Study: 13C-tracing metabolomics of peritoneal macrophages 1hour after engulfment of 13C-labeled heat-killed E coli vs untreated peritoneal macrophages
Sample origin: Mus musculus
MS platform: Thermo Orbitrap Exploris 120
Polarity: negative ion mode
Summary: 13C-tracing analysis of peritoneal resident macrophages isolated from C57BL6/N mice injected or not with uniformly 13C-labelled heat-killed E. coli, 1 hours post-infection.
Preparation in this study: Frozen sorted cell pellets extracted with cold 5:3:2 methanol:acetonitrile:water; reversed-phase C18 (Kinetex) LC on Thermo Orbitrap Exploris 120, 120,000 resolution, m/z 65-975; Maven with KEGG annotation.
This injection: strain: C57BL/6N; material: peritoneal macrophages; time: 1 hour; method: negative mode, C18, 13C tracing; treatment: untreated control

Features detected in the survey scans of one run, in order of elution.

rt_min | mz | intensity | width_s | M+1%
3.72 | 287.150 | 2.1e5 | 5 | -
3.72 | 361.278 | 2.0e5 | 17 | -
3.72 | 345.156 | 1.7e5 | 5 | -
3.72 | 596.526 | 1.7e5 | 2 | -
3.72 | 672.498 | 1.6e5 | 3 | -
3.72 | 283.119 | 1.6e5 | 4 | -
3.72 | 802.560 | 1.5e5 | 2 | -
3.72 | 857.675 | 1.4e5 | 1 | -
3.72 | 287.187 | 1.3e5 | 2 | -
3.72 | 820.562 | 1.3e5 | 2 | -
3.72 | 821.566 | 1.2e5 | 2 | -
3.72 | 97.328 | 1.2e5 | 2 | -
3.72 | 197.082 | 1.0e5 | 3 | -
3.72 | 816.576 | 9.3e5 | 2 | 42
3.72 | 844.608 | 9.2e5 | 2 | 53
3.72 | 351.203 | 7.0e5 | 2 | -
3.72 | 846.623 | 6.4e5 | 2 | 46
3.72 | 617.482 | 5.9e5 | 2 | 53
3.72 | 375.070 | 5.5e5 | 3 | -
3.72 | 185.082 | 4.7e5 | 6 | -
3.72 | 871.691 | 4.6e5 | 2 | 59
3.72 | 687.579 | 4.1e5 | 2 | 55
3.72 | 449.294 | 3.7e5 | 2 | -
3.72 | 842.592 | 3.0e5 | 2 | 53
3.72 | 547.422 | 2.8e5 | 1 | -
3.72 | 389.294 | 2.7e5 | 3 | -
3.72 | 134.047 | 2.6e5 | 4 | -
3.72 | 459.327 | 2.4e5 | 4 | -
3.72 | 257.139 | 2.3e5 | 6 | -
3.72 | 794.547 | 2.2e5 | 10 | -
3.72 | 155.071 | 2.1e5 | 4 | -
3.72 | 789.612 | 2.0e5 | 2 | -
3.72 | 845.675 | 2.0e5 | 2 | -
3.72 | 240.077 | 1.8e5 | 3 | -
3.72 | 317.161 | 1.7e5 | 4 | -
3.72 | 351.252 | 1.6e5 | 4 | -
3.72 | 832.608 | 1.6e5 | 2 | -
3.72 | 357.192 | 1.6e5 | 1 | -
3.72 | 285.134 | 1.6e5 | 7 | -
3.72 | 830.592 | 1.5e5 | 2 | -
3.72 | 306.197 | 1.5e5 | 3 | -
3.72 | 183.103 | 1.4e5 | 4 | -
3.72 | 579.357 | 1.4e5 | 1 | -
3.72 | 387.203 | 1.4e5 | 1 | -
3.72 | 582.510 | 1.3e5 | 1 | -
3.72 | 347.171 | 1.2e5 | 4 | -
3.72 | 753.639 | 9.7e4 | 1 | -
3.73 | 792.576 | 8.0e5 | 3 | 52
3.73 | 764.544 | 5.8e5 | 2 | 48
3.73 | 747.566 | 5.0e5 | 4 | 49
3.73 | 804.613 | 4.1e5 | 3 | 46
3.73 | 840.576 | 3.9e5 | 2 | 63
3.73 | 804.576 | 3.0e5 | 2 | 50
3.73 | 399.114 | 2.5e5 | 2 | -
3.73 | 762.529 | 2.3e5 | 3 | -
3.73 | 868.607 | 1.9e5 | 3 | 75
3.73 | 866.592 | 1.5e5 | 2 | 65
3.73 | 373.187 | 1.5e5 | 6 | -
3.73 | 826.597 | 1.5e5 | 1 | -
3.73 | 339.093 | 1.4e5 | 2 | -
3.73 | 852.612 | 1.4e5 | 2 | -
3.73 | 417.213 | 1.1e5 | 3 | -
3.73 | 255.124 | 1.0e5 | 4 | -
3.73 | 173.082 | 6.8e5 | 4 | -
3.73 | 377.086 | 2.4e5 | 2 | -
3.73 | 341.109 | 2.3e5 | 2 | -
3.73 | 401.130 | 2.1e5 | 2 | -
3.73 | 301.166 | 1.6e5 | 7 | -
3.73 | 403.197 | 1.2e5 | 2 | -
3.73 | 84.621 | 1.1e5 | 2 | -
3.73 | 179.056 | 1.1e5 | 2 | -
3.73 | 187.098 | 1.0e6 | 4 | -
3.73 | 377.067 | 1.4e5 | 3 | -
3.74 | 201.113 | 3.5e5 | 2 | -
3.74 | 285.083 | 1.9e5 | 4 | -
3.74 | 215.129 | 1.5e5 | 4 | -
3.74 | 161.082 | 1.2e5 | 5 | -
3.74 | 122.072 | 9.4e4 | 3 | -
3.75 | 203.092 | 5.1e5 | 5 | 11
3.75 | 146.966 | 4.4e5 | 2 | -
3.75 | 223.020 | 4.2e5 | 2 | -
3.75 | 172.958 | 2.9e5 | 7 | -
3.75 | 305.023 | 2.8e5 | 1 | -
3.75 | 235.974 | 2.0e5 | 2 | -
3.75 | 230.028 | 1.8e5 | 1 | -
3.75 | 174.002 | 1.5e5 | 1 | -
3.75 | 188.018 | 1.2e5 | 1 | -
3.75 | 291.008 | 1.2e5 | 1 | -
3.75 | 119.947 | 1.1e5 | 3 | -
3.75 | 211.059 | 1.0e5 | 1 | -
3.75 | 209.004 | 9.9e4 | 1 | -
3.75 | 217.003 | 9.5e4 | 2 | -
3.75 | 142.975 | 9.3e4 | 2 | -
3.75 | 154.947 | 8.3e4 | 7 | -
3.75 | 156.991 | 8.0e5 | 2 | -
3.75 | 157.087 | 2.8e5 | 6 | -
3.75 | 234.976 | 2.4e5 | 2 | -
3.75 | 601.323 | 1.3e5 | 2 | -
3.75 | 159.103 | 9.8e4 | 4 | -
3.76 | 196.902 | 7.1e5 | 2 | -
3.76 | 195.906 | 3.1e5 | 1 | -
3.76 | 199.897 | 2.8e5 | 1 | -
3.76 | 96.976 | 2.5e5 | 3 | -
3.76 | 243.160 | 2.2e5 | 1 | -
3.76 | 272.883 | 2.0e5 | 1 | -
3.76 | 208.935 | 1.9e5 | 2 | -
3.76 | 232.925 | 1.0e5 | 2 | -
3.76 | 197.901 | 9.1e4 | 2 | -
3.76 | 200.893 | 5.7e5 | 2 | -
3.76 | 185.118 | 3.7e5 | 2 | -
3.76 | 242.176 | 2.2e5 | 2 | -
3.76 | 257.176 | 1.6e5 | 1 | -
3.76 | 187.134 | 1.2e5 | 2 | -
3.76 | 343.213 | 1.2e5 | 2 | -
3.76 | 174.953 | 1.2e5 | 1 | -
3.76 | 201.893 | 9.9e4 | 2 | -
3.77 | 161.046 | 3.4e5 | 15 | -
3.77 | 176.949 | 2.4e5 | 2 | -
3.77 | 122.970 | 1.9e5 | 1 | -
3.77 | 271.192 | 1.3e5 | 1 | -
3.77 | 297.153 | 1.3e5 | 2 | -
3.77 | 265.148 | 1.2e5 | 3 | -
3.77 | 371.244 | 1.0e5 | 2 | -
3.77 | 103.004 | 3.3e5 | 2 | -
3.77 | 238.912 | 3.1e5 | 2 | -
3.77 | 277.874 | 3.1e5 | 2 | -
3.77 | 311.169 | 2.9e5 | 3 | 19
3.77 | 285.207 | 2.6e5 | 1 | -
3.77 | 236.916 | 2.6e5 | 2 | -
3.77 | 278.870 | 2.2e5 | 2 | 23
3.77 | 356.848 | 1.8e5 | 2 | -
3.77 | 290.903 | 1.5e5 | 1 | -
3.77 | 180.941 | 1.4e5 | 2 | -
3.77 | 199.134 | 1.3e5 | 2 | -
3.77 | 161.914 | 1.3e5 | 2 | -
3.77 | 292.899 | 1.1e5 | 1 | -
3.77 | 215.165 | 1.0e5 | 1 | -
3.77 | 301.907 | 9.8e4 | 2 | -
3.77 | 317.922 | 9.5e4 | 1 | -
3.77 | 256.922 | 8.7e4 | 2 | -
3.77 | 98.972 | 7.0e5 | 2 | -
3.77 | 213.150 | 5.1e5 | 2 | -
3.77 | 132.900 | 1.9e5 | 8 | -
3.77 | 354.852 | 1.6e5 | 2 | -
3.77 | 156.997 | 1.3e5 | 2 | -
3.77 | 299.223 | 1.1e5 | 1 | -
3.77 | 158.993 | 8.9e4 | 2 | -
3.78 | 178.945 | 1.6e5 | 2 | -
3.78 | 352.856 | 1.4e5 | 2 | -
3.78 | 227.165 | 1.3e5 | 2 | -
3.78 | 143.108 | 1.2e5 | 6 | -
3.78 | 313.239 | 1.0e5 | 2 | -
3.79 | 157.123 | 8.3e5 | 2 | 9
3.79 | 135.895 | 4.5e5 | 8 | -
3.79 | 327.254 | 1.5e5 | 1 | -
3.79 | 325.184 | 1.4e5 | 4 | 23
3.80 | 88.988 | 3.1e5 | 16 | -
3.80 | 257.176 | 1.4e5 | 2 | -
3.80 | 315.254 | 1.5e5 | 2 | -
3.80 | 763.561 | 1.1e5 | 4 | 46
3.81 | 255.197 | 2.0e5 | 2 | -
3.81 | 171.139 | 5.5e5 | 1 | 11
3.82 | 137.892 | 1.9e5 | 14 | -
3.82 | 271.228 | 1.1e5 | 3 | -
3.82 | 369.301 | 9.2e4 | 2 | -
3.82 | 339.003 | 9.5e4 | 8 | -
3.82 | 132.923 | 9.3e4 | 9 | -
3.83 | 185.155 | 1.7e5 | 3 | -
3.83 | 269.212 | 1.5e5 | 7 | 18
3.83 | 196.904 | 9.4e4 | 10 | -
3.84 | 272.883 | 7.3e5 | 22 | -
3.84 | 176.895 | 8.4e4 | 13 | -
3.84 | 195.906 | 9.9e5 | 5 | -
3.85 | 192.911 | 3.3e5 | 22 | -
3.85 | 117.929 | 7.7e5 | 7 | -
3.86 | 114.934 | 3.7e5 | 9 | -
3.86 | 196.910 | 8.7e4 | 23 | -
3.86 | 126.965 | 9.9e5 | 3 | -
3.87 | 96.970 | 7.1e5 | 5 | -
3.87 | 199.170 | 2.0e5 | 4 | 13
3.87 | 78.959 | 1.4e5 | 10 | -
3.88 | 273.883 | 1.5e5 | 19 | -
3.90 | 178.973 | 1.0e5 | 19 | -
3.91 | 219.851 | 1.0e5 | 24 | -
3.92 | 218.844 | 1.7e5 | 8 | -
3.92 | 214.859 | 8.2e4 | 9 | -
3.93 | 236.887 | 1.0e5 | 13 | -
3.93 | 126.965 | 9.3e5 | 8 | -
3.93 | 216.854 | 7.0e5 | 11 | -
3.94 | 196.895 | 2.5e5 | 10 | -
3.94 | 217.854 | 1.7e5 | 11 | -
3.94 | 294.831 | 3.5e5 | 8 | -
3.95 | 80.917 | 6.5e5 | 12 | -
3.95 | 295.831 | 1.1e5 | 7 | -
3.97 | 117.929 | 7.0e5 | 5 | -
3.97 | 136.892 | 5.0e5 | 6 | -
4.00 | 256.846 | 1.7e5 | 14 | -
4.03 | 134.895 | 8.4e5 | 1 | -
4.04 | 282.958 | 9.1e4 | 31 | -
4.05 | 117.929 | 5.7e5 | 2 | -
4.07 | 195.906 | 6.6e5 | 5 | -
4.08 | 181.009 | 2.0e5 | 4 | 10
4.08 | 286.974 | 1.8e5 | 9 | 9
4.08 | 328.984 | 1.0e5 | 12 | -
4.09 | 99.006 | 4.1e5 | 4 | -
4.09 | 127.001 | 3.6e5 | 3 | -
4.09 | 204.971 | 2.8e5 | 20 | -
4.09 | 270.942 | 1.4e5 | 13 | -
4.09 | 310.935 | 9.7e4 | 6 | -
4.09 | 368.977 | 9.1e4 | 7 | -
4.10 | 246.981 | 2.4e5 | 23 | 7
4.10 | 352.946 | 1.1e5 | 13 | -
4.10 | 127.001 | 3.7e5 | 2 | 4
4.11 | 117.929 | 5.4e5 | 3 | -
4.12 | 126.965 | 8.9e5 | 3 | -
4.13 | 80.917 | 6.3e5 | 1 | -
4.14 | 134.895 | 5.9e5 | 4 | -
4.14 | 117.929 | 5.1e5 | 1 | -
4.14 | 83.025 | 4.4e5 | 1 | -
4.14 | 127.001 | 3.0e5 | 13 | -
4.16 | 120.032 | 2.3e5 | 5 | -
4.17 | 78.919 | 6.2e5 | 6 | -
4.17 | 80.917 | 6.4e5 | 6 | -
4.18 | 162.893 | 1.5e5 | 17 | -
4.19 | 126.965 | 9.2e5 | 5 | -
4.20 | 83.025 | 6.0e5 | 4 | -
4.20 | 134.895 | 4.8e5 | 2 | -
4.20 | 106.041 | 2.3e5 | 11 | -
4.20 | 114.934 | 2.2e5 | 3 | -
4.20 | 68.014 | 1.7e5 | 4 | -
4.22 | 126.965 | 9.6e5 | 4 | -
4.22 | 120.032 | 1.9e5 | 3 | -
4.23 | 83.025 | 5.8e5 | 1 | -
4.25 | 80.917 | 6.0e5 | 1 | -
4.26 | 80.917 | 6.4e5 | 2 | -
4.27 | 114.934 | 2.2e5 | 3 | -
4.27 | 117.929 | 4.8e5 | 8 | -
4.27 | 120.032 | 2.0e5 | 2 | -
4.27 | 129.056 | 1.8e5 | 9 | -
4.28 | 83.025 | 6.8e5 | 3 | -
4.28 | 109.041 | 1.6e5 | 30 | -
4.29 | 114.934 | 2.1e5 | 1 | -
4.30 | 83.025 | 6.7e5 | 1 | -
4.30 | 126.965 | 9.1e5 | 3 | -
4.31 | 78.919 | 6.2e5 | 14 | -
4.31 | 114.934 | 2.0e5 | 2 | -
4.32 | 83.025 | 6.4e5 | 2 | -
4.32 | 80.917 | 6.4e5 | 4 | -
4.32 | 106.041 | 1.5e5 | 9 | -
4.32 | 98.025 | 1.4e5 | 25 | -
4.32 | 97.041 | 1.2e5 | 23 | -
4.35 | 126.965 | 9.2e5 | 3 | -
4.35 | 192.911 | 2.0e5 | 21 | -
4.36 | 129.056 | 1.6e5 | 1 | -
4.36 | 80.917 | 6.3e5 | 2 | -
4.36 | 120.032 | 2.3e5 | 6 | -
4.37 | 117.929 | 4.4e5 | 6 | -
4.38 | 129.056 | 1.6e5 | 2 | -
4.38 | 127.001 | 2.7e5 | 6 | -
4.41 | 129.056 | 1.6e5 | 1 | -
4.42 | 101.024 | 1.8e5 | 13 | -
4.44 | 126.965 | 9.4e5 | 4 | -
4.44 | 80.917 | 6.3e5 | 2 | -
4.44 | 114.934 | 2.0e5 | 3 | -
4.45 | 121.030 | 9.1e4 | 18 | -
4.45 | 83.025 | 7.3e5 | 7 | -
4.45 | 68.014 | 2.1e5 | 12 | -
4.45 | 97.041 | 1.2e5 | 11 | -
4.46 | 98.025 | 1.6e5 | 7 | -
4.47 | 117.929 | 4.1e5 | 3 | -
4.47 | 129.056 | 1.7e5 | 4 | -
4.48 | 78.919 | 6.0e5 | 2 | -
4.49 | 126.965 | 9.0e5 | 3 | -
4.49 | 80.917 | 6.1e5 | 2 | -
4.49 | 114.934 | 2.0e5 | 5 | -
4.51 | 93.021 | 1.6e5 | 5 | -
4.51 | 126.965 | 9.0e5 | 3 | -
4.51 | 80.917 | 6.2e5 | 4 | -
4.52 | 83.025 | 6.4e5 | 8 | -
4.52 | 78.919 | 5.9e5 | 3 | -
4.52 | 120.032 | 2.2e5 | 9 | 8
4.52 | 129.056 | 1.7e5 | 5 | -
4.52 | 98.025 | 1.5e5 | 2 | -
4.52 | 121.030 | 8.4e4 | 1 | -
4.53 | 126.905 | 1.3e5 | 24 | -
4.54 | 117.929 | 4.2e5 | 2 | -
4.55 | 127.001 | 2.7e5 | 11 | -
4.56 | 80.917 | 6.2e5 | 2 | -
4.56 | 117.929 | 3.8e5 | 9 | -
4.56 | 75.009 | 1.3e5 | 22 | -
4.56 | 115.040 | 1.3e5 | 13 | -
4.57 | 98.025 | 1.8e5 | 7 | 8
4.58 | 126.965 | 9.0e5 | 2 | -
4.58 | 120.032 | 2.1e5 | 4 | -
4.58 | 78.919 | 6.1e5 | 3 | -
4.58 | 101.024 | 1.7e5 | 2 | -
4.58 | 93.021 | 1.5e5 | 3 | -
4.63 | 93.021 | 1.5e5 | 5 | -
4.63 | 97.041 | 1.0e5 | 1 | -
4.63 | 78.919 | 6.4e5 | 6 | -
4.65 | 83.025 | 6.3e5 | 4 | -
4.65 | 120.032 | 2.1e5 | 3 | -
4.65 | 68.014 | 1.9e5 | 2 | -
4.65 | 109.041 | 1.0e5 | 2 | -
4.67 | 126.965 | 9.2e5 | 6 | -
4.67 | 120.032 | 2.1e5 | 1 | -
4.67 | 101.024 | 1.7e5 | 9 | -
4.67 | 98.025 | 1.7e5 | 5 | -
4.67 | 109.041 | 9.6e4 | 4 | -
4.68 | 120.032 | 2.0e5 | 2 | -
4.68 | 129.056 | 1.8e5 | 7 | -
4.68 | 97.041 | 1.1e5 | 6 | -
4.70 | 126.965 | 8.8e5 | 1 | -
4.70 | 80.917 | 6.0e5 | 1 | -
4.71 | 126.905 | 1.5e5 | 8 | -
4.71 | 134.895 | 4.4e5 | 1 | -
4.72 | 80.917 | 6.3e5 | 2 | -
4.75 | 126.965 | 9.3e5 | 3 | -
4.75 | 120.032 | 2.1e5 | 6 | 6
4.75 | 80.917 | 6.2e5 | 1 | -
4.76 | 127.001 | 2.5e5 | 4 | -
4.76 | 98.025 | 1.7e5 | 4 | -
4.76 | 93.021 | 1.3e5 | 1 | -
4.76 | 126.905 | 1.4e5 | 2 | -
4.77 | 126.965 | 9.0e5 | 9 | -
4.77 | 101.024 | 1.8e5 | 3 | -
4.81 | 83.025 | 6.0e5 | 6 | -
4.81 | 98.025 | 1.5e5 | 2 | -
4.81 | 93.021 | 1.4e5 | 4 | -
4.82 | 129.056 | 1.7e5 | 10 | -
4.82 | 126.905 | 1.4e5 | 5 | -
4.83 | 120.032 | 2.1e5 | 2 | -
4.86 | 83.025 | 5.9e5 | 3 | -
4.86 | 109.041 | 9.0e4 | 13 | -
4.86 | 93.021 | 1.4e5 | 4 | -
4.87 | 120.032 | 2.1e5 | 6 | -
4.88 | 127.001 | 2.7e5 | 10 | -
4.89 | 83.025 | 5.8e5 | 2 | -
4.91 | 93.021 | 1.4e5 | 2 | -
4.92 | 126.965 | 8.8e5 | 1 | -
4.94 | 129.056 | 1.5e5 | 1 | -
4.95 | 83.025 | 5.1e5 | 2 | -
4.95 | 126.965 | 8.8e5 | 2 | -
4.96 | 129.056 | 1.6e5 | 3 | -
4.97 | 127.001 | 2.5e5 | 2 | -
4.98 | 78.919 | 6.0e5 | 5 | -
4.98 | 83.025 | 5.7e5 | 3 | -
4.98 | 68.014 | 1.8e5 | 8 | -
4.98 | 93.021 | 1.5e5 | 5 | -
4.99 | 80.917 | 6.2e5 | 3 | -
